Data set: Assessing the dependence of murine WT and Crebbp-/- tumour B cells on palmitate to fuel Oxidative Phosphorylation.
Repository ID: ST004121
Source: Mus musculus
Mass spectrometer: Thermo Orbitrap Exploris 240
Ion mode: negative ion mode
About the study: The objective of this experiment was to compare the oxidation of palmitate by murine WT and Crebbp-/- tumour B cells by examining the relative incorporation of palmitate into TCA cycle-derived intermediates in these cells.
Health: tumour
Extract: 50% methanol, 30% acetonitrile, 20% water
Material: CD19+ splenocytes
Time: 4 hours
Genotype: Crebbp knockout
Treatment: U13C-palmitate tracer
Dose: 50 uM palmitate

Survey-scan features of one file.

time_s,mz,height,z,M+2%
72,857.519,1.8e6,1,-
72,806.498,1.1e6,1,-
72,760.513,8.8e5,1,-
74,774.545,9.2e5,-,-
75,746.513,2.7e6,-,-
75,762.508,1.9e6,1,-
75,311.169,1.6e6,1,6
75,293.179,1.5e6,1,-
75,325.184,1.4e6,1,-
75,790.540,1.3e6,1,-
75,750.545,1.2e6,1,-
75,157.123,1.0e6,-,-
75,722.513,8.1e5,1,-
76,265.148,5.4e6,1,5
76,766.540,2.1e6,1,14
76,298.943,2.1e6,1,6
76,135.093,1.8e6,-,-
76,80.965,1.6e6,-,-
76,748.528,1.4e6,1,-
76,655.422,1.4e6,1,13
76,764.525,1.1e6,1,-
76,279.164,1.1e6,1,-
76,788.524,1.1e6,1,-
77,697.291,4.5e6,1,10
77,281.249,4.3e6,1,-
77,738.508,1.2e6,1,-
77,270.283,8.6e5,-,-
78,271.287,6.2e6,-,-
78,842.556,2.1e6,1,-
78,868.571,1.2e6,1,-
78,241.217,1.1e6,1,-
78,818.556,3.2e6,-,-
78,251.096,1.8e6,1,-
78,844.571,1.7e6,-,-
78,209.085,1.1e6,1,-
78,279.233,8.1e5,1,-
80,227.202,4.9e6,1,-
80,255.229,3.6e6,1,-
80,199.170,3.2e6,1,-
81,255.224,1.7e6,1,-
81,819.559,1.7e6,-,-
81,269.249,1.4e6,1,-
81,870.587,9.4e5,1,24
82,283.264,1.3e8,1,2
82,820.571,4.0e6,1,-
82,792.539,1.6e6,1,-
82,846.587,1.3e6,1,21
83,255.233,2.2e8,1,1
83,202.079,4.0e6,1,-
83,135.093,1.8e6,-,-
83,80.965,1.7e6,-,-
83,413.197,1.5e6,-,-
83,311.296,1.4e6,1,-
83,329.270,1.2e6,-,-
83,357.301,1.1e6,1,-
83,393.278,9.8e5,1,-
83,845.575,8.2e5,-,-
84,347.280,1.3e6,1,7
84,205.160,8.6e5,1,-
84,94.981,8.2e5,-,-
85,163.062,2.0e6,-,-
85,695.564,1.5e6,1,12
85,157.123,1.4e6,-,-
85,279.124,8.3e5,1,-
86,806.592,8.6e5,-,-
87,255.242,1.1e6,-,-
87,283.275,9.6e5,-,-
88,81.046,2.3e6,-,-
89,165.041,9.9e5,-,-
89,584.357,5.1e6,1,6
91,556.326,8.0e6,1,6
91,171.103,1.4e6,1,-
94,237.124,2.5e6,1,-
96,310.130,1.0e6,1,-
97,80.965,2.0e6,-,-
100,169.098,1.9e6,1,-
103,166.054,9.6e6,-,-
105,94.981,1.1e6,-,-
110,94.981,1.2e6,-,-
112,75.009,2.9e7,-,-
112,75.009,4.0e7,-,-
115,75.009,4.3e7,-,-
118,75.009,5.2e7,-,-
118,163.062,1.6e6,-,-
120,75.009,5.4e7,1,-
120,81.046,1.5e6,-,-
123,75.009,5.7e7,1,-
124,135.093,1.8e6,-,-
125,76.012,1.5e6,-,-
127,75.009,5.8e7,1,1
127,76.012,1.5e6,-,-
129,75.009,5.4e7,1,1
129,81.046,2.5e6,-,-
131,157.123,8.6e5,-,-
132,135.093,2.3e6,-,-
133,163.062,1.8e6,-,-
135,76.012,1.3e6,-,-
136,98.949,2.8e6,-,-
136,94.981,1.2e6,-,-
136,100.946,8.4e5,-,-
136,157.123,1.4e6,-,-
136,80.965,9.6e5,-,-
139,81.046,5.2e6,-,-
140,80.965,9.9e5,-,-
143,135.093,4.4e6,-,-
144,176.010,9.7e5,1,-
146,157.123,2.4e6,1,-
146,94.981,1.4e6,-,-
147,81.046,6.3e6,1,-
147,135.093,4.8e6,1,-
147,149.108,1.6e6,1,-
149,80.965,1.3e6,-,-
149,163.062,1.7e6,-,-
150,75.009,8.4e6,-,-
153,238.108,9.9e5,-,-
153,129.019,8.3e5,-,-
153,381.203,8.1e5,1,-
154,166.054,1.1e7,1,5
154,200.119,1.6e6,1,-
154,763.561,8.4e5,1,12
155,186.104,2.5e6,1,-
156,584.357,7.2e6,1,5
156,237.124,5.4e6,1,-
157,556.326,1.1e7,1,4
157,135.093,3.0e6,-,-
157,171.066,2.5e6,1,-
157,115.076,1.8e6,-,-
157,110.025,1.3e6,-,-
157,480.310,1.1e6,1,-
158,184.086,4.3e7,-,-
158,139.093,6.0e6,-,-
158,202.079,5.4e6,1,-
158,121.030,4.9e6,-,-
158,183.088,2.2e6,-,-
158,85.030,2.1e6,-,-
158,101.061,2.0e6,-,-
158,87.045,1.8e6,-,-
158,163.062,1.7e6,-,-
158,157.051,9.6e5,-,-
158,209.046,9.2e5,-,-
158,121.041,8.2e5,-,-
159,75.009,5.8e6,1,1
159,482.254,2.1e6,2,-
161,135.093,1.9e6,-,-
167,81.046,2.1e6,-,-
171,157.123,8.8e5,-,-
173,87.009,9.8e5,1,7
174,81.046,2.0e6,-,-
176,80.965,1.4e6,-,-
178,180.058,9.5e5,-,-
178,178.051,9.3e5,1,-
184,81.046,2.0e6,-,-
186,94.981,1.6e6,-,-
192,166.018,1.6e6,1,5
193,163.062,1.5e6,-,-
198,80.965,1.3e6,-,-
199,186.104,8.5e5,-,-
200,81.046,2.0e6,-,-
200,94.981,1.8e6,-,-
200,135.093,1.7e6,-,-
200,163.062,1.5e6,-,-
200,89.024,9.3e5,-,-
203,163.062,1.5e6,-,-
204,94.981,1.8e6,-,-
205,157.123,8.9e5,-,-
206,135.093,1.7e6,-,-
207,89.024,2.3e6,-,-
207,81.046,2.1e6,-,-
207,94.981,1.9e6,-,-
210,81.046,2.0e6,-,-
210,135.093,1.7e6,-,-
212,89.024,3.0e6,1,7
213,94.981,2.0e6,-,-
213,163.062,1.4e6,-,-
214,81.046,2.0e6,-,-
215,94.981,2.0e6,-,-
217,81.046,2.0e6,-,-
222,163.062,1.5e6,-,-
226,135.093,1.7e6,-,-
227,81.046,2.1e6,-,-
227,237.091,9.2e5,-,-
232,94.981,2.1e6,-,-
233,135.093,1.7e6,-,-
234,237.091,3.1e6,-,-
234,163.062,1.4e6,-,-
238,163.062,1.5e6,-,-
243,237.091,9.4e6,1,5
243,135.093,1.7e6,-,-
243,448.179,1.3e6,-,-
244,186.104,8.8e5,-,-
245,80.965,1.4e6,-,-
245,411.057,9.1e5,1,11
246,135.093,1.7e6,-,-
247,94.981,2.3e6,-,-
247,128.035,1.6e6,-,-
250,81.046,2.1e6,-,-
251,128.035,2.3e6,-,-
251,94.981,2.3e6,-,-
251,163.062,1.5e6,-,-
253,157.123,9.3e5,-,-
254,80.965,1.3e6,-,-
254,163.062,1.5e6,-,-
255,128.035,2.8e6,1,11
255,81.046,2.0e6,-,-
255,135.093,1.7e6,-,-
258,130.087,9.2e5,1,-
260,94.981,2.4e6,-,-
262,81.046,2.1e6,-,-
262,163.062,1.5e6,-,-
263,157.123,9.1e5,-,-
267,163.062,1.5e6,-,-
267,80.965,1.3e6,-,-
268,135.093,1.7e6,-,-
268,157.123,9.0e5,-,-
275,94.981,2.5e6,-,-
275,81.046,2.1e6,-,-
275,135.093,1.7e6,-,-
275,163.062,1.5e6,-,-
279,94.981,2.5e6,-,-
279,135.093,1.7e6,-,-
281,194.906,1.1e6,-,-
282,81.046,2.0e6,-,-
282,163.062,1.5e6,-,-
283,130.087,8.8e5,-,-
284,94.981,2.4e6,-,-
286,157.123,9.0e5,-,-
287,94.981,2.5e6,-,-
287,135.093,1.6e6,-,-
289,194.906,1.4e6,-,-
291,94.981,2.5e6,-,-
295,94.981,2.4e6,-,-
295,163.062,1.5e6,-,-
296,157.123,8.6e5,-,-
298,81.046,2.0e6,-,-
299,94.981,2.5e6,-,-
310,94.981,2.6e6,-,-
310,194.906,8.8e5,-,-
312,94.981,2.5e6,-,-
312,135.093,1.4e6,-,-
314,81.046,1.8e6,-,-
315,80.965,1.4e6,-,-
317,81.046,1.7e6,-,-
317,163.062,1.5e6,-,-
321,80.965,1.3e6,-,-
323,94.981,2.6e6,-,-
324,163.062,1.4e6,-,-
326,194.906,1.2e6,-,-
327,377.142,9.2e5,-,-
329,135.093,1.3e6,-,-
331,81.046,1.6e6,-,-
333,163.062,1.4e6,-,-
335,166.054,9.1e6,-,-
338,135.093,1.2e6,-,-
339,94.981,2.6e6,-,-
339,163.062,1.4e6,-,-
340,94.981,2.6e6,-,-
341,81.046,1.7e6,-,-
341,124.122,1.5e6,-,-
343,80.965,1.4e6,-,-
343,116.929,8.5e5,-,-
344,233.078,1.0e6,1,-
345,124.122,3.3e6,1,-
347,172.958,8.1e5,-,-
348,124.122,3.6e6,1,-
350,170.997,1.1e6,1,5
351,94.981,2.7e6,-,-
352,163.062,1.4e6,-,-
352,94.981,2.6e6,-,-
354,78.919,8.2e5,-,-
355,81.046,1.5e6,-,-
356,80.965,1.4e6,-,-
356,163.062,1.4e6,-,-
357,80.917,9.5e5,-,-
357,78.919,9.3e5,-,-
360,163.062,1.4e6,-,-
362,114.056,2.1e6,-,-
365,135.093,9.8e5,-,-
367,163.062,1.4e6,-,-
370,208.935,1.2e6,-,-
370,96.970,8.5e5,-,-
373,135.093,9.2e5,-,-
376,96.970,4.1e6,-,-
376,226.996,2.0e6,1,36
380,208.935,5.0e6,-,-
380,210.932,2.1e6,-,-
380,196.065,1.1e6,-,-
381,96.970,6.7e6,-,-
381,98.967,2.8e6,-,-
381,286.912,1.2e6,-,-
382,312.908,1.5e6,1,46
383,330.919,1.9e6,1,45
384,98.967,3.3e6,-,-
384,135.030,1.1e6,1,-
384,180.067,8.3e5,-,-
385,169.098,1.1e6,1,-
386,92.928,1.1e6,-,-
386,94.925,8.8e5,-,-
387,96.970,1.1e7,-,-
387,246.057,8.5e6,1,40
388,98.967,3.9e6,-,-
388,195.811,1.9e6,-,-
388,196.065,1.5e6,-,-
390,196.075,8.9e5,1,32
391,287.052,2.6e6,1,7
392,96.970,1.2e7,-,-
394,197.808,1.3e7,-,-
394,195.811,1.0e7,-,-
394,199.805,6.1e6,-,-
394,162.839,3.8e6,1,-
394,160.842,3.5e6,-,-
399,96.970,1.5e7,1,39
401,112.986,1.3e6,-,-
402,196.065,1.2e6,-,-
402,87.009,8.2e5,1,-
402,312.908,1.5e6,-,-
402,332.916,8.3e5,-,-
403,208.935,5.0e6,-,-
403,217.048,2.2e6,-,-
403,210.932,2.1e6,-,-
403,286.912,1.3e6,-,-
406,197.808,5.4e6,-,-
406,195.811,4.0e6,-,-
406,134.895,2.8e6,-,-
406,226.996,2.7e6,1,35
406,181.072,1.3e6,-,-
406,136.892,8.7e5,-,-
406,170.833,8.2e5,-,-
407,217.048,5.9e6,1,36
407,255.233,1.9e6,-,-
409,94.981,2.3e6,-,-
411,166.054,7.2e6,-,-
412,181.072,2.8e6,1,1
412,80.965,1.5e6,-,-
413,163.062,1.4e6,-,-
415,166.054,8.1e6,-,-
418,163.062,1.3e6,-,-
418,172.958,1.0e6,-,-
422,94.981,2.8e6,-,-
423,163.062,1.4e6,-,-
423,377.142,8.4e5,-,-
424,172.958,1.0e6,-,-
427,94.981,2.7e6,-,-
427,80.965,1.6e6,-,-
429,118.051,2.9e6,1,-
432,118.051,3.3e6,1,1
432,298.114,2.8e6,1,3
437,94.981,2.9e6,-,-
438,124.007,2.4e6,-,-
439,94.981,2.8e6,-,-
440,335.095,2.1e6,-,-
441,163.062,1.3e6,-,-
444,130.051,1.1e6,-,-
445,124.007,2.3e7,1,4
446,249.022,3.7e6,1,9
446,499.051,1.6e6,1,17
446,624.066,8.7e5,1,23
447,130.051,1.4e6,1,-
449,163.062,1.4e6,-,-
450,124.007,1.8e7,-,-
450,271.004,1.3e6,1,-
451,175.025,1.5e6,1,-
451,304.071,1.2e6,-,-
452,88.040,1.3e6,1,4
455,81.046,1.1e6,-,-
460,166.054,6.2e6,-,-
461,94.981,2.6e6,-,-
461,172.958,8.8e5,-,-
461,194.906,8.2e5,-,-
462,145.062,1.3e6,-,-
463,94.981,2.9e6,-,-
465,145.062,1.0e7,-,-
466,163.062,1.3e6,-,-
466,319.027,1.0e6,1,8
466,167.044,8.2e5,-,-
468,291.131,1.1e6,1,-
469,313.113,3.3e6,1,1
469,356.150,2.9e6,1,5
469,146.065,1.2e6,1,-
469,524.201,9.2e5,1,4
470,163.062,1.3e6,-,-
472,131.046,7.4e6,1,-
473,299.097,1.5e6,1,-
474,342.134,1.2e6,1,4
474,113.036,8.1e5,1,-
475,131.046,9.0e6,1,1
477,131.046,7.1e6,-,-
477,163.062,1.4e6,-,-
478,346.056,3.5e6,1,2
480,94.981,2.9e6,-,-
483,194.906,4.8e6,-,-
483,116.929,3.3e6,-,-
483,272.883,8.2e5,-,-
485,306.076,1.5e7,1,5
485,146.046,3.3e6,-,-
485,148.053,1.1e6,-,-
485,328.059,8.3e5,1,6
486,80.965,1.5e6,-,-
486,81.046,1.0e6,-,-
488,161.046,1.0e6,1,16
489,170.997,9.8e5,-,-
